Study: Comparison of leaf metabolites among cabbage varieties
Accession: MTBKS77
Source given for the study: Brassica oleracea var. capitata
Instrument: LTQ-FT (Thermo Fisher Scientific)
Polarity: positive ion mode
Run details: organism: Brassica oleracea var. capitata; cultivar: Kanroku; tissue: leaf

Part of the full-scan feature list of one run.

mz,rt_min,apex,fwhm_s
810.400,52.05,3.5e4,13
851.252,52.05,1.7e4,23
1372.382,52.05,1.7e4,42
237.187,52.05,1.0e4,44
609.269,52.08,3.2e4,54
482.405,52.08,2.6e4,23
1369.384,52.08,2.3e4,98
610.296,52.08,1.3e4,25
707.491,52.08,1.0e4,15
776.233,52.11,2.2e4,83
1495.778,52.11,1.9e4,102
377.047,52.11,1.2e4,20
1015.499,52.11,1.1e4,35
1118.764,52.11,1.0e4,10
1102.636,52.11,8.2e3,15
382.029,52.13,3.5e4,17
269.810,52.13,1.3e4,37
810.437,52.13,9.0e3,44
438.379,52.13,8.2e3,8
961.586,52.16,2.3e4,20
1123.506,52.16,1.2e4,41
925.272,52.16,1.2e4,33
885.500,52.16,9.9e3,22
729.447,52.16,9.2e3,17
1382.398,52.16,9.1e3,22
778.229,52.16,8.3e3,22
738.508,52.19,1.6e4,28
555.175,52.19,1.4e4,35
998.290,52.19,1.3e4,43
614.484,52.19,1.3e4,15
1140.698,52.19,8.2e3,14
495.098,52.19,7.5e3,19
810.454,52.19,5.3e3,20
266.232,52.22,1.5e4,8
235.187,52.22,6.7e3,12
376.021,52.25,2.1e4,31
1124.538,52.25,1.9e4,146
962.590,52.25,1.6e4,20
865.658,52.25,1.3e4,39
379.047,52.25,7.7e3,18
